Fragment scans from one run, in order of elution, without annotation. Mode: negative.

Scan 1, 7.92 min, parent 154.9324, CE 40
(57.975) 4, (66.994) 24, (89.025) 3, (108.989) 4, (110.984) 100, (153.076) 4

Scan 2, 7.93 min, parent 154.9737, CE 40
(57.975) 4, (64.999) 2, (66.994) 26, (89.025) 6, (108.989) 4, (110.984) 100, (154.974) 8

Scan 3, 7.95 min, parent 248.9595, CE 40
(68.996) 2, (112.986) 100, (154.973) 5, (180.923) 2

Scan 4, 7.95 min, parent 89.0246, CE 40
(56.394) 2, (58.087) 2, (70.136) 3, (81.071) 3, (89.025) 100

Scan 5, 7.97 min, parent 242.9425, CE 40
(118.966) 7, (146.961) 100, (147.964) 3, (174.956) 19

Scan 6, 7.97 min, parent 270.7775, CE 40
(126.905) 100, (268.779) 7, (270.777) 30

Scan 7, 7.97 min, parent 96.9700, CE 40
(78.959) 100, (96.970) 20

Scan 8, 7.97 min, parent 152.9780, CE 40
(64.999) 6, (66.994) 21, (107.038) 3, (108.989) 17, (110.984) 100, (122.037) 16

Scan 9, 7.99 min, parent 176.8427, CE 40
(118.966) 49, (146.961) 100, (147.964) 4, (176.843) 37

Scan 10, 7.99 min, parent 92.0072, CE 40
(52.378) 84, (52.483) 93, (86.722) 100, (87.888) 98

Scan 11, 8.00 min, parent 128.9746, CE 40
(59.014) 2, (61.988) 95, (82.990) 10, (84.985) 44, (102.989) 2, (126.905) 100, (128.975) 6

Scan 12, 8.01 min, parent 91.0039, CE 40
(69.360) 15, (72.565) 14, (75.075) 14, (77.449) 17, (89.025) 100

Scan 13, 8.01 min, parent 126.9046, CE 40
(82.990) 8, (83.051) 2, (84.985) 2, (126.905) 100

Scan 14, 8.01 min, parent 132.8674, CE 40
(59.014) 1, (68.996) 1, (85.066) 1, (87.045) 1, (92.026) 1, (102.047) 1, (102.989) 1, (107.037) 1, (131.035) 1, (131.045) 1, (131.071) 1, (132.868) 100

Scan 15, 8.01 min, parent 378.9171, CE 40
(78.959) 41, (96.970) 6, (146.961) 52, (174.956) 100, (175.959) 3

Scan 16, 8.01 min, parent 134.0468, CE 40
(65.014) 3, (68.996) 3, (80.965) 9, (92.026) 8, (92.051) 61, (107.037) 11, (111.846) 2, (134.047) 100

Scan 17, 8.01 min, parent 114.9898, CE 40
(68.996) 100, (69.999) 2, (84.991) 8, (98.025) 4, (102.989) 3, (112.986) 6, (113.002) 3

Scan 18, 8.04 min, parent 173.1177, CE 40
(118.966) 39, (146.961) 100

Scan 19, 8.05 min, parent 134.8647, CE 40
(80.965) 3, (92.026) 1, (92.051) 32, (107.037) 3, (132.868) 26, (134.865) 100

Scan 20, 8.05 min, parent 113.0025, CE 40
(68.996) 100, (84.991) 10, (113.003) 3

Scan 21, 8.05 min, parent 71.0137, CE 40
(53.003) 3, (68.995) 1, (68.998) 1, (71.014) 100

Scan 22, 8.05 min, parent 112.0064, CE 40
(68.996) 100, (84.991) 8

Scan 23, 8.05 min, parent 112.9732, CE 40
(68.995) 100, (84.991) 8

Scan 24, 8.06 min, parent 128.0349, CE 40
(59.014) 3, (61.988) 100, (82.990) 38, (83.050) 10, (84.985) 68, (85.030) 4, (99.010) 3, (128.035) 14

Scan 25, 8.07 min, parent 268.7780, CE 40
(126.905) 100, (268.778) 23

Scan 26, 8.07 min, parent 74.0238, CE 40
(55.010) 1, (56.013) 6, (72.008) 1, (72.017) 7, (74.024) 100

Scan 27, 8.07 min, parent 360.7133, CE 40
(71.717) 2, (80.513) 2, (86.805) 2, (91.639) 3, (91.645) 2, (95.307) 2, (113.292) 2, (126.905) 100, (185.110) 2, (251.562) 2, (318.555) 2, (360.714) 18

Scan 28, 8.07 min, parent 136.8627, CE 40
(65.998) 3, (80.966) 7, (92.051) 82, (92.920) 7, (92.968) 2, (93.035) 57, (93.046) 9, (93.054) 27, (94.030) 2, (94.038) 8, (94.058) 2, (134.865) 79, (135.032) 2, (135.050) 7, (136.862) 100

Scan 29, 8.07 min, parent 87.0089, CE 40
(52.719) 14, (61.305) 11, (69.642) 12, (87.009) 100

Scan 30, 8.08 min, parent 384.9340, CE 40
(54.002) 3, (56.941) 2, (59.014) 5, (69.997) 3, (78.959) 5, (89.990) 3, (94.918) 3, (112.986) 100, (221.117) 13, (232.869) 3, (281.292) 3

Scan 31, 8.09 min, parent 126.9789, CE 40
(82.990) 100, (83.050) 32, (84.985) 71, (98.985) 7, (126.979) 8

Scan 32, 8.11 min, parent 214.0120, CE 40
(80.014) 5, (154.002) 3, (197.991) 100, (198.995) 8

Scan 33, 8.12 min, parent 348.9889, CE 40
(63.917) 5, (78.959) 23, (174.891) 6, (194.881) 7, (197.991) 95, (213.015) 100, (314.191) 6

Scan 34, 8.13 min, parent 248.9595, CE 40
(68.996) 5, (112.986) 100, (150.954) 5, (154.974) 3

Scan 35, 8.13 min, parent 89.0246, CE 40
(51.252) 3, (59.003) 3, (61.694) 3, (68.777) 3, (75.592) 5, (77.346) 3, (89.025) 100

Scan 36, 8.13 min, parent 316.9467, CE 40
(112.986) 100, (176.843) 2

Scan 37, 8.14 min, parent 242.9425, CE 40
(118.966) 7, (146.961) 100, (147.965) 3, (174.956) 23, (181.159) 11, (189.008) 2, (224.165) 3, (225.149) 15, (226.153) 2

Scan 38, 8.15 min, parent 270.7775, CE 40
(126.905) 100, (268.778) 6, (270.777) 26

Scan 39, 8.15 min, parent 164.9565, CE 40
(54.916) 4, (68.995) 4, (72.009) 23, (78.959) 25, (83.882) 4, (88.040) 5, (89.043) 5, (92.052) 4, (93.035) 6, (96.970) 100, (119.050) 5, (120.045) 16, (121.029) 22, (121.048) 6, (136.932) 69, (138.929) 16, (147.045) 37, (148.048) 7

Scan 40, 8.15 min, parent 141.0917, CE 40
(60.037) 2, (68.998) 9, (69.035) 4, (71.014) 2, (75.009) 3, (78.959) 4, (85.030) 3, (96.039) 2, (96.064) 5, (97.030) 3, (97.068) 49, (98.071) 100, (98.907) 13, (99.046) 3, (99.056) 2, (139.064) 10, (141.092) 43

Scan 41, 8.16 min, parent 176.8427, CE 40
(118.966) 49, (146.961) 100, (147.964) 4, (174.955) 3, (176.843) 39

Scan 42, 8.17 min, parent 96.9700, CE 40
(78.959) 100, (96.970) 21

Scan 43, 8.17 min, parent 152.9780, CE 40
(64.998) 4, (66.994) 29, (108.989) 19, (110.984) 100

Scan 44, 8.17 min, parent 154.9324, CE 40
(57.976) 4, (66.994) 28, (89.025) 4, (108.989) 4, (110.984) 100, (153.075) 5

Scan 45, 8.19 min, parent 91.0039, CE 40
(50.160) 9, (53.846) 11, (55.249) 9, (63.785) 9, (63.905) 11, (64.606) 10, (74.083) 11, (89.025) 100

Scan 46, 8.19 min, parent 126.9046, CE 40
(82.990) 6, (83.050) 2, (84.985) 1, (85.005) 1, (97.030) 1, (126.905) 100

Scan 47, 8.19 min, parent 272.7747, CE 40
(59.014) 2, (126.905) 100, (270.777) 20, (272.775) 19

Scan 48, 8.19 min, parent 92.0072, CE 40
(53.348) 82, (55.554) 100, (58.975) 81, (61.777) 81, (66.834) 79, (68.345) 78, (79.595) 91

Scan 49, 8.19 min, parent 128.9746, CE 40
(59.014) 3, (61.988) 100, (82.989) 8, (83.050) 3, (84.985) 37, (86.062) 2, (102.989) 5, (126.905) 91, (128.975) 6

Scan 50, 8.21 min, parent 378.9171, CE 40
(78.959) 36, (96.970) 4, (146.961) 57, (174.956) 100, (175.959) 4

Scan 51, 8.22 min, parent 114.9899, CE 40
(68.996) 100, (69.999) 2, (72.045) 2, (84.991) 9, (98.025) 3, (112.986) 7, (113.002) 2

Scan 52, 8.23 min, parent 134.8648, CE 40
(68.995) 1, (80.965) 3, (92.026) 3, (92.051) 29, (107.037) 3, (108.046) 1, (132.868) 27, (134.865) 100

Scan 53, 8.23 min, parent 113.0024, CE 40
(68.996) 100, (84.991) 7

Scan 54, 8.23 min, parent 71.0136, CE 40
(53.003) 3, (54.006) 1, (68.995) 3, (68.998) 1, (71.014) 100

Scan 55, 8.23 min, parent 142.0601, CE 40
(78.959) 2, (87.009) 2, (97.068) 27, (98.071) 100, (98.907) 3, (99.009) 2, (99.046) 2, (99.055) 8

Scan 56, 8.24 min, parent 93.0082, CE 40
(50.476) 47, (72.939) 49, (93.010) 100

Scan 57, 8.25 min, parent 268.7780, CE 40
(126.905) 100, (268.778) 22

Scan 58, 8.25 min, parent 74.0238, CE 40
(55.010) 1, (56.013) 6, (72.008) 3, (72.017) 8, (74.024) 100

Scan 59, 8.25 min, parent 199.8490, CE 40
(57.034) 2, (57.975) 100, (59.014) 11, (61.988) 10, (68.995) 3, (103.977) 7, (110.943) 11, (112.940) 7, (112.985) 3, (139.112) 13, (183.102) 4, (199.849) 2

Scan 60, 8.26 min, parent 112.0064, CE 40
(68.996) 100, (84.991) 8

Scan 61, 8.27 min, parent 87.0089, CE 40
(54.738) 18, (59.212) 16, (84.893) 19, (87.009) 100

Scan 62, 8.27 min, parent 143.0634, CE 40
(59.014) 4, (75.009) 2, (83.050) 7, (85.930) 8, (87.009) 13, (88.041) 3, (97.068) 28, (98.071) 100, (98.907) 3, (98.973) 7, (99.046) 4, (99.055) 19, (100.905) 2, (100.954) 3, (101.061) 9, (115.921) 4, (143.063) 13

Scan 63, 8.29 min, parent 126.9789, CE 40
(82.990) 100, (83.050) 44, (84.985) 69, (97.030) 9

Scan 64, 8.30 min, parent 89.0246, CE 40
(50.833) 2, (59.014) 3, (59.784) 3, (59.832) 3, (71.014) 3, (89.025) 100

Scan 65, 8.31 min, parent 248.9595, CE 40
(68.996) 5, (112.986) 100, (150.954) 2, (154.973) 5

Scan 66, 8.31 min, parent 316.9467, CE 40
(61.988) 3, (112.986) 100

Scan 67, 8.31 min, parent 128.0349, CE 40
(61.988) 100, (82.990) 19, (83.036) 3, (83.050) 10, (84.985) 47, (85.030) 3, (128.035) 11

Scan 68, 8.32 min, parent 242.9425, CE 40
(118.966) 6, (146.961) 100, (147.964) 2, (174.956) 20, (189.008) 2

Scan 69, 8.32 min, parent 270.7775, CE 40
(126.905) 100, (268.778) 6, (270.777) 29

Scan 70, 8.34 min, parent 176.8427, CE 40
(118.966) 52, (146.961) 100, (147.964) 4, (176.843) 45

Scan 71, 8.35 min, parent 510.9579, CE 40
(78.959) 38, (96.970) 100

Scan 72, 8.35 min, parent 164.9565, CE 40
(72.009) 20, (74.024) 5, (78.959) 42, (92.051) 6, (93.035) 6, (96.961) 14, (96.970) 100, (108.938) 5, (119.050) 5, (120.045) 8, (121.029) 21, (121.049) 6, (136.932) 59, (138.929) 8, (147.045) 34, (148.048) 17, (149.052) 6, (163.040) 5

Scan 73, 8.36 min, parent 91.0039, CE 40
(60.735) 10, (77.366) 12, (84.965) 10, (89.025) 100

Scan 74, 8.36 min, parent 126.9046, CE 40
(82.990) 4, (83.050) 2, (84.985) 1, (126.905) 100

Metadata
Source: Caenorhabditis elegans
Method: negative mode
Fraction: 4.5-5 min
Treatment: heat shock
Sample: fractionation: fraction 4.5-5 min
Data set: Heatshock response of C. elegans using IROA (II)
